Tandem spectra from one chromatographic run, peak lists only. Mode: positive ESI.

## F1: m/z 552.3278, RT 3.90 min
#1 (104.0786;0.23)
#2 (124.9731;0.06)
#3 (184.0528;1.00)
#4 (185.0568;0.05)
#5 (452.2358;0.04)
#6 (508.2808;0.05)
#7 (534.3171;0.07)
#8 (552.3270;0.11)

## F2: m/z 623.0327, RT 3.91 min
#1 (269.9233;0.04)
#2 (331.9453;0.10)
#3 (351.9495;0.07)
#4 (393.9645;0.18)
#5 (413.9710;0.10)
#6 (415.9683;0.09)
#7 (455.9832;0.14)
#8 (457.9799;0.05)
#9 (475.9903;0.13)
#10 (477.9852;0.28)
#11 (540.0037;0.77)
#12 (541.0091;0.07)
#13 (558.0142;0.27)
#14 (623.0317;1.00)

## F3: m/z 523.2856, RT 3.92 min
#1 (127.0061;0.13)
#2 (145.0192;0.16)
#3 (184.0543;0.03)
#4 (184.0688;0.04)
#5 (185.0779;0.36)
#6 (186.0840;0.11)
#7 (194.0352;0.04)
#8 (197.0711;0.03)
#9 (273.1316;0.03)
#10 (407.2349;0.03)
#11 (421.2477;0.10)
#12 (422.2445;0.04)
#13 (423.2595;0.09)
#14 (467.2176;0.06)
#15 (478.3142;0.04)
#16 (479.2577;0.06)
#17 (480.3193;0.22)
#18 (481.3246;0.07)
#19 (482.3365;0.37)
#20 (483.3431;0.05)
#21 (521.3315;0.04)
#22 (523.2845;1.00)

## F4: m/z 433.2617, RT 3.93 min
#1 (139.0231;0.04)
#2 (319.2137;1.00)
#3 (320.2173;0.13)
#4 (433.2617;0.68)

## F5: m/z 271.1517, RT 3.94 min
#1 (74.0289;0.04)
#2 (84.0133;0.11)
#3 (99.0152;0.08)
#4 (105.0417;0.04)
#5 (110.0430;0.05)
#6 (125.9983;0.05)
#7 (127.0045;0.06)
#8 (128.0090;0.14)
#9 (139.0141;0.04)
#10 (143.0646;0.05)
#11 (144.1142;1.00)
#12 (145.1181;0.15)
#13 (147.0920;0.06)
#14 (159.0932;0.05)

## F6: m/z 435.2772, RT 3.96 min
#1 (139.0226;0.01)
#2 (185.0788;0.01)
#3 (319.2129;0.18)
#4 (320.2180;0.04)
#5 (321.2191;0.01)
#6 (352.2357;0.01)
#7 (433.2615;0.01)
#8 (435.2769;1.00)

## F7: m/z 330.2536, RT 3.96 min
#1 (69.0357;0.10)
#2 (83.0550;0.25)
#3 (91.0237;0.09)
#4 (93.0400;0.22)
#5 (95.0545;0.10)
#6 (110.0685;0.81)
#7 (138.0666;0.18)
#8 (145.0421;0.11)
#9 (156.0788;0.17)
#10 (157.0436;0.12)
#11 (157.0810;0.11)
#12 (161.0748;0.10)
#13 (171.0582;0.18)
#14 (172.1486;0.09)
#15 (174.0903;0.13)
#16 (185.0760;0.19)
#17 (188.0624;0.10)
#18 (203.0878;1.00)
#19 (204.0898;0.14)
#20 (215.0882;0.19)
#21 (227.1279;0.13)
#22 (229.1021;0.11)

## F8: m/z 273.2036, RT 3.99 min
#1 (84.0131;0.92)
#2 (84.9964;0.06)
#3 (98.0308;0.59)
#4 (99.0145;1.00)
#5 (116.0427;0.05)
#6 (117.0275;0.20)
#7 (142.1350;0.06)
#8 (158.1306;0.43)
#9 (167.0043;0.05)
#10 (185.0168;0.04)

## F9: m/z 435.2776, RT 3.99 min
#1 (125.9987;0.25)
#2 (127.0059;0.06)
#3 (170.0527;0.12)
#4 (184.0681;0.05)
#5 (185.0782;1.00)
#6 (186.0814;0.15)
#7 (229.0712;0.25)
#8 (230.0743;0.07)
#9 (239.1260;0.11)
#10 (240.1347;0.10)
#11 (241.1417;0.06)
#12 (264.1104;0.04)
#13 (319.2123;0.07)
#14 (365.2730;0.06)
#15 (435.2769;0.34)

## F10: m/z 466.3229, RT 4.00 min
#1 (84.0134;0.04)
#2 (95.0315;0.06)
#3 (110.0427;0.48)
#4 (112.0587;0.04)
#5 (121.0745;0.03)
#6 (125.9984;0.02)
#7 (127.0078;0.04)
#8 (141.1036;0.04)
#9 (156.0545;0.47)
#10 (157.0551;0.05)
#11 (184.0699;0.02)
#12 (185.0777;0.08)
#13 (186.0858;0.05)
#14 (192.0468;0.03)
#15 (229.0725;0.03)
#16 (229.1271;0.03)
#17 (230.0798;0.03)
#18 (420.3166;0.36)
#19 (421.3190;0.10)
#20 (422.3282;0.05)
#21 (463.2716;0.03)
#22 (466.3230;1.00)

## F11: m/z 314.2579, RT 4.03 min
#1 (95.0304;0.12)
#2 (95.0570;0.15)
#3 (107.0562;0.20)
#4 (119.0613;0.16)
#5 (125.9971;0.14)
#6 (127.0059;0.13)
#7 (128.0076;0.13)
#8 (133.0751;0.14)
#9 (140.0831;0.25)
#10 (141.1041;0.18)
#11 (145.0777;0.15)
#12 (158.0941;0.20)
#13 (185.0764;0.23)
#14 (186.0857;0.16)
#15 (187.0544;1.00)
#16 (188.0596;0.24)
#17 (199.0546;0.21)
#18 (213.0723;0.30)
#19 (213.1110;0.14)
#20 (227.1270;0.12)
#21 (251.1645;0.15)
#22 (269.1757;0.12)

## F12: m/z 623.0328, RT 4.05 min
#1 (289.9305;0.05)
#2 (331.9452;0.08)
#3 (351.9495;0.06)
#4 (353.2182;0.06)
#5 (365.1603;0.05)
#6 (393.9633;0.14)
#7 (413.9717;0.10)
#8 (415.9684;0.11)
#9 (455.9830;0.15)
#10 (475.9900;0.16)
#11 (477.9841;0.30)
#12 (540.0041;0.83)
#13 (541.0055;0.11)
#14 (558.0159;0.28)
#15 (623.0309;1.00)

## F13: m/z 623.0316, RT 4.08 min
#1 (331.9429;0.07)
#2 (351.9527;0.05)
#3 (353.2205;0.20)
#4 (353.9458;0.04)
#5 (354.2232;0.05)
#6 (393.9633;0.18)
#7 (395.9585;0.05)
#8 (413.9687;0.09)
#9 (415.9669;0.11)
#10 (455.9816;0.14)
#11 (457.9813;0.06)
#12 (475.9878;0.19)
#13 (477.9850;0.29)
#14 (478.9778;0.04)
#15 (540.0038;0.85)
#16 (541.0074;0.09)
#17 (558.0158;0.26)
#18 (623.0315;1.00)

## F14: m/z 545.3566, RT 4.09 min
#1 (84.0130;0.12)
#2 (98.0305;0.17)
#3 (99.0149;0.11)
#4 (116.0433;0.24)
#5 (117.0277;0.06)
#6 (134.0560;0.09)
#7 (159.0944;0.03)
#8 (171.0955;0.02)
#9 (293.2138;0.02)
#10 (295.2296;0.03)
#11 (307.2313;0.02)
#12 (311.2261;0.06)
#13 (366.2717;0.04)
#14 (384.2822;0.05)
#15 (394.2670;0.04)
#16 (412.2777;0.29)
#17 (413.2816;0.09)
#18 (495.3183;0.08)
#19 (496.3193;0.02)
#20 (527.3453;0.11)
#21 (528.3480;0.05)
#22 (545.3560;1.00)

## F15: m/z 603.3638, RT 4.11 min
#1 (128.0081;0.11)
#2 (142.0260;0.27)
#3 (160.0390;0.16)
#4 (162.0012;0.09)
#5 (179.0280;0.15)
#6 (183.1193;0.12)
#7 (186.0849;0.24)
#8 (277.2026;0.16)
#9 (291.1455;0.24)
#10 (293.1577;0.16)
#11 (295.1770;0.10)
#12 (311.2254;0.24)
#13 (317.1982;0.13)
#14 (333.1649;0.22)
#15 (335.2086;1.00)
#16 (336.2136;0.20)
#17 (351.1740;0.21)
#18 (369.1859;0.14)
#19 (426.2955;0.12)
#20 (457.2713;0.09)
#21 (585.3493;0.09)
#22 (603.3638;0.65)

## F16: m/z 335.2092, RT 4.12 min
#1 (84.0130;0.04)
#2 (107.0581;0.03)
#3 (119.0585;0.03)
#4 (125.9987;0.08)
#5 (127.0064;0.06)
#6 (133.0752;0.03)
#7 (145.0777;0.03)
#8 (170.0535;0.03)
#9 (185.0779;0.25)
#10 (186.0824;0.06)
#11 (229.0676;0.03)
#12 (299.1849;0.05)
#13 (317.1971;0.69)
#14 (318.2014;0.12)
#15 (333.1615;0.29)
#16 (335.2097;1.00)

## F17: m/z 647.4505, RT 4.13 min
#1 (317.1980;0.17)
#2 (335.2094;1.00)
#3 (336.2128;0.21)

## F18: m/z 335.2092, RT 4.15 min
#1 (84.0127;0.10)
#2 (93.0409;0.04)
#3 (105.0436;0.05)
#4 (107.0569;0.09)
#5 (119.0570;0.04)
#6 (124.9894;0.09)
#7 (125.9981;0.21)
#8 (127.0074;0.22)
#9 (131.0592;0.05)
#10 (170.0531;0.25)
#11 (174.0701;0.12)
#12 (184.0531;0.05)
#13 (185.0780;1.00)
#14 (186.0851;0.21)
#15 (197.1100;0.06)
#16 (213.1447;0.05)
#17 (229.0714;0.13)
#18 (230.0809;0.08)
#19 (237.1113;0.07)
#20 (317.1995;0.14)
#21 (333.1630;0.06)
#22 (335.2094;0.28)

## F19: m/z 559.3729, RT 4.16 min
#1 (84.0129;0.04)
#2 (98.0304;0.07)
#3 (99.0142;0.04)
#4 (104.0782;0.26)
#5 (134.0560;0.05)
#6 (146.9583;0.18)
#7 (375.2417;0.23)
#8 (499.2396;1.00)
#9 (500.2451;0.26)
#10 (501.2482;0.05)
#11 (541.3615;0.05)
#12 (559.3732;0.44)

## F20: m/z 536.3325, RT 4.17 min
#1 (104.0783;0.22)
#2 (124.9735;0.04)
#3 (184.0531;1.00)
#4 (185.0561;0.06)
#5 (518.3211;0.21)
#6 (519.3232;0.06)

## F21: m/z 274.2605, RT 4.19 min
#1 (70.0314;0.03)
#2 (88.0448;0.08)
#3 (91.0228;0.01)
#4 (93.0394;0.01)
#5 (102.0621;0.04)
#6 (106.0580;0.09)
#7 (107.0585;0.01)
#8 (212.2185;0.01)
#9 (230.2302;0.03)
#10 (256.2487;0.17)
#11 (257.2531;0.03)
#12 (274.2604;1.00)

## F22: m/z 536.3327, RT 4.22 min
#1 (86.0655;0.04)
#2 (104.0784;0.25)
#3 (124.9738;0.05)
#4 (184.0531;1.00)
#5 (185.0560;0.07)
#6 (518.3208;0.16)
#7 (519.3237;0.06)

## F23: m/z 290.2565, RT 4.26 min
#1 (84.0135;0.09)
#2 (88.0447;0.17)
#3 (118.0591;0.10)
#4 (122.0553;0.05)
#5 (242.2320;1.00)
#6 (243.2352;0.14)
#7 (272.2437;0.08)
#8 (290.2552;0.37)

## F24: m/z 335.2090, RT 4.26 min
#1 (84.0129;1.00)
#2 (93.0416;0.11)
#3 (95.0545;0.12)
#4 (105.0413;0.11)
#5 (107.0564;0.10)
#6 (110.0439;0.19)
#7 (123.0896;0.11)
#8 (124.9912;0.20)
#9 (125.9980;0.19)
#10 (127.0065;0.76)
#11 (128.0097;0.22)
#12 (136.0621;0.13)
#13 (170.0578;0.10)
#14 (177.0418;0.10)
#15 (179.0060;0.13)
#16 (185.0787;0.49)
#17 (186.0836;0.20)
#18 (239.0352;0.09)
#19 (273.1331;0.22)
#20 (292.2514;0.12)
#21 (333.1916;0.09)
#22 (335.2072;0.11)

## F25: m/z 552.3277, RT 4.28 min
#1 (104.0783;0.23)
#2 (184.0530;1.00)
#3 (185.0573;0.06)
#4 (222.0725;0.05)
#5 (256.0795;0.07)
#6 (299.1002;0.07)
#7 (312.1106;0.07)
#8 (424.2026;0.12)
#9 (518.3207;0.07)

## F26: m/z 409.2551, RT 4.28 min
#1 (84.0129;0.21)
#2 (97.9934;0.10)
#3 (107.0584;0.07)
#4 (110.0420;0.11)
#5 (125.9986;0.07)
#6 (127.0060;0.17)
#7 (128.0078;0.16)
#8 (156.0536;0.07)
#9 (157.0786;0.09)
#10 (184.0640;0.08)
#11 (185.0781;0.22)
#12 (186.0828;0.15)
#13 (209.1152;0.06)
#14 (211.1263;0.30)
#15 (236.1500;0.13)
#16 (237.1063;0.21)
#17 (238.1118;0.07)
#18 (255.1168;0.07)
#19 (281.1212;0.09)
#20 (285.1500;0.08)
#21 (319.1928;0.09)
#22 (409.2496;1.00)

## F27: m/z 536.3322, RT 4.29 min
#1 (86.0651;0.05)
#2 (104.0783;0.14)
#3 (124.9735;0.05)
#4 (184.0530;1.00)
#5 (185.0583;0.05)
#6 (185.0763;0.05)
#7 (534.3170;0.10)

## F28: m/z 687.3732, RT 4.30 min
#1 (110.0431;0.09)
#2 (156.0534;0.14)
#3 (157.0567;0.02)
#4 (184.0508;0.01)
#5 (185.0784;0.03)
#6 (186.0865;0.02)
#7 (230.0793;0.01)
#8 (291.2668;0.01)
#9 (367.2360;0.01)
#10 (432.3170;0.09)
#11 (433.3189;0.02)
#12 (434.3306;0.02)
#13 (461.3144;0.02)
#14 (478.3236;0.33)
#15 (479.3275;0.10)
#16 (531.3508;0.03)
#17 (641.3705;0.10)
#18 (642.3727;0.05)
#19 (643.3792;0.04)
#20 (644.3946;0.02)
#21 (685.3818;0.01)
#22 (687.3721;1.00)

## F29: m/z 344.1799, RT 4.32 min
#1 (84.0140;0.23)
#2 (85.9904;0.14)
#3 (95.0547;0.16)
#4 (109.9973;0.20)
#5 (110.0430;1.00)
#6 (112.0597;0.13)
#7 (113.0066;0.57)
#8 (125.9987;0.16)
#9 (127.0068;0.28)
#10 (128.0077;0.69)
#11 (139.0238;0.13)
#12 (156.0540;0.83)
#13 (158.1312;0.21)
#14 (165.0427;0.12)
#15 (185.0786;0.26)
#16 (186.0855;0.26)
#17 (208.0169;0.13)
#18 (209.0244;0.29)
#19 (265.2031;0.15)
#20 (275.1863;0.14)
#21 (291.2628;0.15)
#22 (293.1977;0.35)

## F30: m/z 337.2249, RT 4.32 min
#1 (83.0304;0.13)
#2 (84.0125;0.34)
#3 (97.9941;0.36)
#4 (102.0254;0.16)
#5 (107.0542;0.13)
#6 (108.0167;0.15)
#7 (110.0436;1.00)
#8 (125.9981;0.30)
#9 (127.0054;0.51)
#10 (128.0077;0.17)
#11 (156.0547;0.13)
#12 (167.0063;0.13)
#13 (184.0688;0.13)
#14 (185.0772;0.76)
#15 (186.0864;0.52)
#16 (191.0238;0.21)
#17 (211.0856;0.12)
#18 (277.1693;0.16)
#19 (293.2012;0.14)
#20 (293.6956;0.17)
#21 (335.2069;0.45)
#22 (337.2248;0.75)

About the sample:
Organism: Amanita gemmata
Acquired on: impact HD
Run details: extract: methanol; setting: wild collected, mushroom festival, rural; material: mushroom fruiting body tissue
Data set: Mount Pisgah Mushrooms 2019 Samples
